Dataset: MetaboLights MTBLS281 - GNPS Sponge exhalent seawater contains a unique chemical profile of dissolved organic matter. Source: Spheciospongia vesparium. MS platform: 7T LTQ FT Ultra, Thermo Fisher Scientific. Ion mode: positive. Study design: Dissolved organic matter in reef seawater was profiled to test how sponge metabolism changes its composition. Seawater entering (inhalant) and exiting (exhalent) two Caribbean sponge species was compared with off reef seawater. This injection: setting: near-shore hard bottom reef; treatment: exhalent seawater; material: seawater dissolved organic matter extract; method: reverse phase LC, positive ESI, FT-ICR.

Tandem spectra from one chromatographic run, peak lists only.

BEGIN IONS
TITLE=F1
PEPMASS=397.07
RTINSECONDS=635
140.922 11
170.996 10
251.093 10
268.895 87
298.910 24
335.079 5
336.101 5
350.253 5
351.087 36
352.179 6
353.097 12
360.238 5
361.262 15
365.112 9
378.264 61
379.091 100
380.372 7
387.752 5
END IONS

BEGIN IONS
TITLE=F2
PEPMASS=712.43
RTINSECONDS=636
547.907 8
571.024 10
616.017 8
631.869 9
640.248 7
650.322 10
658.207 11
659.239 12
668.446 31
676.307 23
677.084 17
685.324 10
690.121 6
694.005 100
694.570 26
695.145 43
703.056 22
703.825 14
END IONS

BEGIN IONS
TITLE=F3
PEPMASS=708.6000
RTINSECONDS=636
547.103 5
562.358 6
580.097 5
619.255 5
628.220 10
646.031 9
647.166 6
662.787 5
664.343 11
665.302 7
672.259 16
673.137 6
674.294 7
678.181 5
690.150 100
691.298 40
692.207 5
698.994 5
END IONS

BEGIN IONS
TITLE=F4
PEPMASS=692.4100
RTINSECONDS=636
439.428 5
477.218 6
547.440 4
599.172 6
611.016 6
612.315 7
638.349 4
646.301 6
648.189 26
649.426 11
656.106 20
657.174 4
662.174 5
668.967 6
673.372 9
674.260 99
675.151 100
682.797 6
END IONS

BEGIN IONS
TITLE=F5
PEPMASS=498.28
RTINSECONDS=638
208.136 24
209.043 5
227.149 7
229.157 4
272.985 11
370.353 5
424.170 7
436.316 5
438.363 4
452.261 7
453.133 6
454.185 20
462.195 20
462.974 19
466.492 4
480.162 100
481.055 30
489.465 6
END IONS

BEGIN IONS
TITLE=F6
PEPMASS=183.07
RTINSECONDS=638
122.942 22
137.031 4
141.004 3
141.850 9
154.990 100
165.044 25
END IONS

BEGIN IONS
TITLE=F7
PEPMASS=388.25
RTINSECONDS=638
204.174 50
284.040 4
289.145 4
314.150 6
324.209 5
328.239 7
342.214 13
343.197 5
344.171 37
345.119 4
352.218 8
352.979 5
356.192 7
360.257 5
370.168 100
371.025 26
379.423 4
388.252 30
END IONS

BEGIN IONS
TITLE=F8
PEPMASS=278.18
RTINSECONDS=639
116.981 7
118.891 7
165.062 4
174.155 8
192.074 5
204.141 3
219.072 4
232.084 5
236.049 100
242.152 2
246.171 4
248.111 2
249.951 2
260.114 48
260.989 6
END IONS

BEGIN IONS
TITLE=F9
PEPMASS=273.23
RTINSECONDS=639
127.981 100
146.921 2
173.153 2
182.198 3
185.100 2
214.180 14
217.209 4
224.073 2
227.032 11
228.171 6
229.034 7
230.182 6
230.989 3
237.146 5
240.928 5
245.101 18
255.063 48
256.188 11
END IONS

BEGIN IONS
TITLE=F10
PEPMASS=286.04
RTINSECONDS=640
104.878 4
138.826 14
148.043 7
188.054 8
211.925 100
221.005 10
222.015 9
226.079 7
240.120 7
242.080 8
244.160 6
250.255 5
251.084 5
257.146 7
258.119 8
267.056 31
268.018 50
269.025 8
END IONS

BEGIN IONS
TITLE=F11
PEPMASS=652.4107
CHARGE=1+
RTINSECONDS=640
309.065 3
547.216 2
591.183 4
592.230 3
609.136 3
610.111 2
617.172 4
635.215 100
636.248 88
644.505 3
END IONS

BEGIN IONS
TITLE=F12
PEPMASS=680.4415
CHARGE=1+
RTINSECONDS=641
397.069 4
441.088 5
529.295 4
591.129 6
608.274 3
618.554 10
626.474 3
634.255 3
635.152 100
636.061 10
644.229 8
644.955 4
648.414 3
662.168 62
663.128 22
664.435 3
670.640 5
671.224 3
END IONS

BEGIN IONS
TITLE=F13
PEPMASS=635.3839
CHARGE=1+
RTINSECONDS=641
221.010 10
265.158 6
309.172 11
353.018 7
397.245 8
489.320 5
503.286 5
547.130 11
555.029 7
573.149 9
591.139 31
599.081 18
599.904 6
613.132 6
617.087 100
618.255 26
618.973 6
625.535 7
END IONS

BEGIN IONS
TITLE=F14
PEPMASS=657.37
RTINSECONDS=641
529.453 5
577.272 8
596.314 7
602.786 7
611.179 8
613.333 18
614.137 7
621.131 13
622.279 10
626.485 6
627.284 6
629.181 6
635.361 7
638.400 7
639.227 100
640.177 25
647.984 6
648.546 5
END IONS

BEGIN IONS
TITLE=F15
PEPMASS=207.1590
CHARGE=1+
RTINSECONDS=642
72.879 45
116.923 4
130.939 100
146.967 3
151.098 3
160.963 2
163.041 3
165.045 3
174.923 3
179.077 3
188.992 24
189.927 3
END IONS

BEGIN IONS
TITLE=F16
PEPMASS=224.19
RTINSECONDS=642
97.965 4
116.093 3
128.034 20
130.088 24
138.141 3
148.024 6
150.074 15
164.021 10
165.029 8
178.084 11
178.820 6
180.990 4
182.150 11
182.839 5
196.046 6
205.989 100
207.063 93
209.117 3
END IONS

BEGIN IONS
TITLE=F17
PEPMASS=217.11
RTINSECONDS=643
82.967 5
110.975 14
128.967 4
155.018 100
173.095 72
199.036 46
END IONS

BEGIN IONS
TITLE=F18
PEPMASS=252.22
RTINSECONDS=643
128.118 3
130.938 3
192.106 2
207.041 100
210.139 2
216.105 2
234.090 38
235.053 5
END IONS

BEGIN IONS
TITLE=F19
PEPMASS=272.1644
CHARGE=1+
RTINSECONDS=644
160.072 5
170.046 2
226.121 6
236.138 16
244.040 3
254.112 100
END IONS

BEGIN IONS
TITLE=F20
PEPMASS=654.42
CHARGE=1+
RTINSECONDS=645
571.178 4
574.091 4
575.084 3
575.927 3
579.275 3
592.490 7
593.359 7
594.128 3
600.198 4
610.282 17
618.174 8
618.840 6
622.168 6
627.462 5
636.118 100
637.151 75
644.630 3
645.512 9
END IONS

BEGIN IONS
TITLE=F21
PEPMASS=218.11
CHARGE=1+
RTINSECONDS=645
82.956 6
83.930 2
110.929 12
111.931 5
128.993 2
154.990 100
155.961 53
173.050 38
173.960 39
199.059 37
200.033 33
END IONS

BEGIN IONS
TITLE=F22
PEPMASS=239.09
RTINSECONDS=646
98.888 4
132.996 6
162.979 4
169.083 5
178.166 4
179.096 7
181.099 6
192.182 4
193.152 12
194.069 4
196.994 9
203.041 15
207.066 9
209.237 5
211.193 8
220.197 33
221.080 100
222.019 7
END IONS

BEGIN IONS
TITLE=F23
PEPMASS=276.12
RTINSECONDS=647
156.063 28
172.203 6
189.934 5
208.200 7
214.177 4
216.053 14
218.251 30
220.191 5
229.130 5
230.062 13
230.873 6
232.188 8
234.051 70
240.010 6
248.094 14
257.278 5
258.138 100
259.003 12
END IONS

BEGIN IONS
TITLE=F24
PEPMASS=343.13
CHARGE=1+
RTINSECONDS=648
156.016 7
174.110 100
175.221 15
176.078 9
210.043 7
296.271 2
297.045 5
298.302 2
299.172 6
307.128 4
324.184 6
325.105 30
326.075 4
334.032 3
END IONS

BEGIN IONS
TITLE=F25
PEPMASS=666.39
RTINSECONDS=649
292.091 3
323.190 8
411.201 3
584.270 3
586.037 3
603.155 5
604.204 6
605.238 3
621.749 4
622.392 7
623.287 4
630.136 8
631.089 18
647.212 3
648.021 45
648.552 20
649.145 100
657.192 5
END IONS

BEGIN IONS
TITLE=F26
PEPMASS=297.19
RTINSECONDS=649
109.022 27
110.974 9
126.891 9
140.961 7
149.084 7
155.055 20
172.902 17
186.895 11
200.942 11
203.048 13
237.126 56
251.043 22
251.980 7
253.199 13
261.070 11
269.249 13
279.131 100
280.158 15
END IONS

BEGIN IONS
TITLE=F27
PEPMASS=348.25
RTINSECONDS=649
173.020 3
215.129 3
217.006 4
259.105 3
286.075 4
288.110 5
292.293 4
302.066 11
303.053 8
304.179 11
304.984 3
306.121 3
312.114 11
313.092 7
316.120 4
320.099 5
330.135 100
331.126 24
END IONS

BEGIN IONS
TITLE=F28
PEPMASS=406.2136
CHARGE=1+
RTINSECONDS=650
149.972 8
152.002 12
188.129 7
216.128 15
244.226 10
274.215 6
308.202 46
322.355 5
340.396 5
346.158 5
352.239 12
360.187 7
362.195 6
370.245 16
376.204 100
377.262 19
388.153 91
389.128 13
END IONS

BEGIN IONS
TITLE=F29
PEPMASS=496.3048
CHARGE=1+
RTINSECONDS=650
189.017 6
207.142 8
208.064 68
209.155 5
245.021 5
253.210 7
271.102 26
340.187 12
422.313 11
434.234 5
436.123 5
452.258 39
453.312 6
460.229 12
461.030 9
478.245 100
479.211 32
487.233 5
END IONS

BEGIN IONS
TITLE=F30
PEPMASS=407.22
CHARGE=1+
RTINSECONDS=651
150.026 17
152.017 23
216.122 17
244.169 16
308.212 40
309.207 39
310.214 37
352.239 14
361.222 18
363.175 13
370.233 17
371.151 23
376.189 82
377.264 94
378.183 83
388.273 60
389.201 100
390.205 52
END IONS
